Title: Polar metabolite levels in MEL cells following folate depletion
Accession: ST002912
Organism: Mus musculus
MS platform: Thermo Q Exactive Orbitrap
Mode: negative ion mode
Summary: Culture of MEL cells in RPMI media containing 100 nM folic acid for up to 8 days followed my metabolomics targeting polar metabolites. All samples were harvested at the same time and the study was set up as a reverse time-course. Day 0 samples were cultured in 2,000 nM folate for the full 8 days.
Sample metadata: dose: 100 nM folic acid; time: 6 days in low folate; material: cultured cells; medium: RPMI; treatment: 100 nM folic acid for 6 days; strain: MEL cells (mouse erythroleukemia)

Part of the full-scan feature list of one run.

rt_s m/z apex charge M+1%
497 88.012 3.9e4 - -
497 503.197 3.7e4 - -
497 113.036 3.6e4 - -
497 139.938 3.2e4 - -
497 159.067 2.5e4 - -
497 190.934 2.4e4 - -
499 95.980 4.2e5 - -
499 277.105 2.5e5 - -
499 257.042 1.5e5 - -
499 382.036 8.8e4 - -
499 160.026 5.9e4 - -
499 197.023 5.2e4 - -
499 154.015 4.9e4 - -
499 250.987 4.3e4 - -
499 157.051 3.3e4 - -
499 293.014 3.2e4 - -
499 127.052 2.6e4 - -
499 127.077 2.5e4 - -
502 218.031 4.6e5 - -
502 133.015 4.2e5 - -
502 103.999 3.1e5 - -
502 305.046 2.2e5 - -
502 172.002 2.1e5 - -
502 325.042 1.7e5 - -
502 195.052 1.7e5 - -
502 379.017 1.2e5 - -
502 256.992 9.5e4 - -
502 363.022 8.2e4 - -
502 373.023 6.7e4 - -
502 406.045 6.6e4 - -
502 204.016 6.4e4 - -
502 112.936 5.6e4 - -
502 124.988 5.5e4 - -
502 449.070 5.4e4 - -
502 131.018 5.3e4 - -
502 212.990 5.1e4 - -
502 127.975 4.4e4 - -
502 187.062 4.3e4 - -
502 93.035 2.8e4 - -
504 103.004 5.0e5 - -
504 365.055 4.1e5 - -
504 90.972 3.8e5 - -
504 267.026 2.3e5 - -
504 363.039 1.9e5 - -
504 116.983 1.7e5 - -
504 232.984 1.6e5 - -
504 128.983 1.6e5 - -
504 437.071 1.5e5 - -
504 339.075 1.4e5 - -
504 74.994 1.2e5 - -
504 187.023 8.8e4 - -
504 399.043 8.7e4 - -
504 401.014 8.3e4 - -
504 258.026 8.3e4 - -
504 207.015 7.3e4 - -
504 164.981 6.8e4 - -
504 94.978 5.9e4 - -
504 167.058 5.6e4 - -
504 118.023 5.5e4 - -
504 274.021 5.4e4 - -
504 100.988 5.1e4 - -
504 112.004 5.0e4 - -
504 201.077 4.9e4 - -
504 202.073 4.7e4 - -
504 78.959 4.4e4 - -
504 277.057 3.3e4 - -
506 334.048 4.3e5 - -
506 307.049 4.0e5 - -
506 353.054 3.1e5 - -
506 308.068 2.8e5 - -
506 157.012 2.5e5 - -
506 135.025 1.7e5 - -
506 350.055 1.1e5 - -
506 181.072 1.1e5 - -
506 316.982 9.7e4 - -
506 162.024 9.5e4 - -
506 84.046 9.5e4 - -
506 269.015 8.6e4 - -
506 380.049 8.6e4 - -
506 219.035 6.6e4 - -
506 367.053 6.4e4 - -
506 349.040 6.4e4 - -
506 331.030 6.4e4 - -
506 244.999 5.3e4 - -
509 96.978 3.0e5 - -
509 239.004 2.3e5 - -
509 334.060 1.8e5 - -
509 352.071 1.8e5 - -
509 309.047 1.5e5 - -
509 572.082 1.0e5 - -
509 125.901 8.5e4 - -
509 96.985 7.7e4 - -
509 326.074 7.7e4 - -
509 664.121 6.5e4 - -
509 380.065 5.4e4 - -
509 339.058 4.2e4 - -
509 513.076 2.4e4 - -
511 199.002 3.6e5 - -
511 166.976 1.7e5 - -
511 74.962 1.6e5 - -
511 444.083 1.5e5 - -
511 317.033 8.4e4 - -
511 216.033 7.3e4 - -
511 117.056 5.9e4 - -
513 136.892 1.3e5 - -
513 156.968 8.7e4 - -
516 228.985 1.9e5 - -
516 226.883 1.8e5 - -
516 235.997 8.4e4 - -
518 227.088 1.7e5 - -
518 175.014 1.7e5 - -
518 127.004 1.6e5 - -
518 210.991 1.6e5 - -
518 176.029 1.2e5 - -
518 156.031 1.1e5 - -
520 134.865 4.9e5 - -
520 145.008 4.4e5 - -
520 97.973 3.1e5 - -
520 96.922 2.5e5 - -
520 126.904 2.3e5 - -
520 320.093 2.1e5 - -
520 332.917 2.1e5 - -
520 263.089 1.9e5 - -
520 112.923 1.9e5 - -
520 152.884 1.6e5 - -
520 132.955 1.6e5 - -
520 312.909 1.5e5 - -
520 150.887 1.3e5 - -
520 207.015 1.3e5 - -
520 248.055 1.3e5 - -
523 145.019 4.6e5 - -
523 132.887 4.4e5 - -
523 210.932 3.8e5 - -
523 283.031 3.7e5 - -
523 196.986 3.6e5 - -
523 144.870 3.6e5 - -
523 246.058 3.4e5 - -
523 72.943 3.3e5 - -
523 146.867 3.2e5 - -
523 130.958 3.2e5 - -
523 198.955 2.8e5 - -
523 252.942 2.5e5 - -
523 274.178 2.2e5 - -
523 212.003 1.8e5 - -
523 408.060 1.8e5 - -
523 145.003 1.6e5 - -
523 134.046 1.6e5 - -
523 145.072 1.5e5 - -
523 293.998 1.1e5 - -
523 97.001 6.3e4 - -
523 507.057 5.3e4 - -
525 216.994 4.8e5 - -
525 223.997 4.7e5 - -
525 247.005 4.2e5 - -
525 242.008 4.1e5 - -
525 70.946 3.5e5 - -
525 108.902 3.2e5 - -
525 136.864 2.8e5 - -
525 328.062 2.8e5 - -
525 409.044 2.4e5 - -
525 110.926 2.1e5 - -
525 118.015 1.8e5 - -
525 128.901 1.6e5 - -
525 172.026 1.5e5 - -
525 244.005 1.5e5 - -
525 162.041 1.3e5 - -
527 116.036 2.8e5 - -
527 110.899 2.1e5 - -
527 188.020 2.1e5 - -
527 124.988 1.9e5 - -
527 219.035 1.7e5 - -
527 108.938 1.7e5 - -
527 82.954 1.6e5 - -
527 168.013 1.5e5 - -
527 142.051 1.4e5 - -
527 208.047 1.4e5 - -
527 253.058 1.2e5 - -
529 367.107 4.9e5 - -
529 350.032 4.2e5 - -
529 162.840 2.5e5 - -
529 160.842 2.5e5 - -
529 129.056 1.6e5 - -
529 122.025 1.4e5 - -
529 183.007 1.3e5 - -
529 118.952 1.0e5 - -
532 134.895 4.3e5 - -
532 199.806 3.5e5 - -
532 337.042 3.0e5 - -
532 158.994 1.5e5 - -
532 274.982 1.4e5 - -
532 607.136 1.4e5 - -
532 339.201 1.2e5 - -
532 253.218 1.2e5 - -
532 138.020 8.2e4 - -
532 91.746 5.6e4 - -
534 439.150 4.5e5 - -
534 378.099 3.2e5 - -
534 78.959 3.1e5 - -
534 323.080 2.3e5 - -
534 292.032 2.1e5 - -
534 310.079 1.5e5 - -
534 484.101 1.4e5 - -
534 98.025 1.1e5 - -
534 230.963 8.8e4 - -
534 254.981 6.8e4 - -
534 506.082 3.0e4 - -
536 448.124 4.8e5 - -
536 241.073 4.7e5 - -
536 254.698 4.5e5 - -
536 664.121 3.8e5 1 24
536 513.200 3.3e5 1 26
536 766.115 3.2e5 - -
536 152.996 3.0e5 - -
536 411.167 3.0e5 - -
536 181.028 2.9e5 - -
536 228.966 2.7e5 - -
536 442.126 2.5e5 - -
536 466.135 2.2e5 - -
536 213.017 1.8e5 - -
536 283.265 1.7e5 - -
536 300.086 1.7e5 - -
536 328.080 1.6e5 - -
536 281.249 1.4e5 - -
536 241.218 1.4e5 - -
536 331.556 1.3e5 - -
536 237.003 1.3e5 - -
536 331.073 1.2e5 - -
536 337.091 1.1e5 - -
536 249.110 9.6e4 - -
536 242.981 8.3e4 - -
536 294.180 8.0e4 - -
536 144.067 6.9e4 - -
536 86.033 5.8e4 - -
536 134.046 5.6e4 - -
538 447.140 3.8e5 - -
538 125.001 3.2e5 - -
538 386.124 3.1e5 - -
538 100.004 2.9e5 - -
538 230.020 2.6e5 - -
538 420.178 2.2e5 - -
538 171.015 2.0e5 - -
538 219.005 1.8e5 - -
538 167.012 1.7e5 - -
538 346.128 1.6e5 - -
538 302.102 1.5e5 - -
538 340.079 1.5e5 - -
538 346.091 1.5e5 - -
538 171.013 1.5e5 - -
538 207.005 1.4e5 - -
538 166.028 1.3e5 - -
538 360.071 1.2e5 - -
538 162.071 1.2e5 - -
538 511.103 1.1e5 - -
538 226.965 1.0e5 - -
538 208.963 9.6e4 - -
538 299.102 8.6e4 - -
538 112.041 7.7e4 - -
538 254.989 7.3e4 - -
538 317.113 5.9e4 - -
538 130.003 5.1e4 - -
538 511.605 3.1e4 - -
541 170.044 2.3e5 - -
541 357.069 2.2e5 - -
541 219.176 1.8e5 - -
541 468.106 1.4e5 - -
541 322.079 1.3e5 - -
541 211.084 1.0e5 - -
541 124.041 1.0e5 - -
541 207.035 1.0e5 - -
541 188.010 9.5e4 - -
541 80.965 8.1e4 - -
541 169.099 8.1e4 - -
541 131.048 7.1e4 - -
541 125.025 6.9e4 - -
541 172.026 6.6e4 - -
541 164.057 5.9e4 - -
543 353.091 3.7e5 - -
543 114.056 2.3e5 - -
543 130.088 2.1e5 - -
543 378.086 1.8e5 - -
543 236.005 1.7e5 - -
543 304.068 1.5e5 - -
543 199.171 9.8e4 - -
543 171.140 9.1e4 - -
543 352.094 9.0e4 - -
543 95.014 8.7e4 - -
543 319.032 8.6e4 - -
543 168.015 8.1e4 - -
543 143.072 7.1e4 - -
543 113.000 7.0e4 - -
543 219.035 5.4e4 - -
545 92.048 3.1e5 - -
545 346.562 1.9e5 - -
545 89.044 1.8e5 - -
545 396.097 1.7e5 - -
545 394.081 1.4e5 - -
545 229.003 1.2e5 - -
545 162.041 1.1e5 - -
545 122.968 6.9e4 - -
545 297.154 6.5e4 - -
545 325.042 6.0e4 - -
545 127.015 5.9e4 - -
545 125.018 5.6e4 - -
545 155.002 4.1e4 - -
547 694.134 4.5e5 1 27
547 90.972 4.1e5 - -
547 397.081 4.0e5 - -
547 378.074 3.2e5 - -
547 374.115 2.5e5 - -
547 380.049 2.2e5 - -
547 365.054 2.0e5 - -
547 149.046 1.6e5 - -
547 116.072 1.2e5 - -
547 256.237 1.1e5 - -
547 398.059 1.1e5 - -
547 115.040 8.4e4 - -
547 348.030 7.9e4 - -
547 171.067 7.9e4 - -
547 136.041 6.6e4 - -
547 243.028 6.3e4 - -
547 88.012 6.3e4 - -
547 364.054 5.6e4 - -
547 215.116 5.6e4 - -
547 335.044 5.0e4 - -
547 112.004 4.2e4 - -
550 218.031 4.6e5 - -
550 143.035 4.3e5 - -
550 381.033 4.2e5 1 15
550 318.078 4.2e5 - -
550 172.958 4.1e5 - -
550 166.055 4.0e5 - -
550 321.047 3.5e5 - -
550 127.999 2.8e5 - -
550 408.061 2.6e5 - -
550 141.017 2.4e5 - -
550 233.031 2.0e5 - -
550 538.084 1.8e5 - -
550 157.124 1.6e5 - -
550 152.981 1.4e5 - -
550 353.074 1.4e5 - -
550 359.121 1.3e5 - -
550 396.085 1.3e5 - -
550 294.994 1.2e5 - -
550 406.045 1.2e5 - -
550 390.038 1.1e5 - -
550 129.025 1.0e5 - -
550 205.053 8.7e4 - -
550 407.064 8.6e4 - -
550 94.993 8.2e4 - -
550 100.041 7.1e4 - -
550 248.024 6.3e4 - -
550 154.015 5.4e4 - -
550 208.935 5.3e4 - -
550 249.026 4.7e4 - -
550 156.982 4.6e4 - -
550 326.189 4.0e4 - -
550 504.068 2.5e4 - -
552 319.080 3.3e5 - -
552 110.025 3.3e5 - -
552 409.045 2.6e5 - -
552 116.960 1.9e5 - -
552 144.976 1.8e5 - -
552 227.202 1.6e5 - -
552 137.941 1.3e5 - -
552 153.017 1.2e5 - -
552 191.029 1.1e5 - -
552 114.028 8.2e4 - -
552 269.249 7.2e4 - -
552 114.936 5.4e4 - -
554 298.037 4.8e5 - -
554 325.126 4.4e5 - -
554 337.090 4.1e5 - -
554 73.570 2.3e5 - -
554 145.067 1.9e5 - -
554 684.089 1.9e5 - -
554 698.084 1.5e5 - -
554 296.026 1.2e5 - -
554 74.994 1.1e5 - -
556 121.041 2.8e5 - -
556 382.064 2.5e5 - -
562 519.097 2.0e5 - -
563 373.028 4.1e5 - -
571 515.233 3.8e4 - -
573 505.080 9.1e4 1 28
573 501.218 4.1e4 1 41
580 506.055 3.9e4 1 25
586 505.095 3.3e5 - -
593 110.025 4.7e5 - -
593 130.088 3.5e5 - -
593 507.080 1.4e5 - -
595 338.074 4.1e5 - -
595 146.058 3.7e5 - -
595 331.047 3.2e5 - -
595 98.967 2.9e5 - -
597 349.043 4.1e5 - -
597 343.093 3.9e5 - -
597 278.003 2.8e5 - -
597 174.976 1.9e5 - -
599 301.066 3.5e5 - -
599 558.067 3.0e5 - -
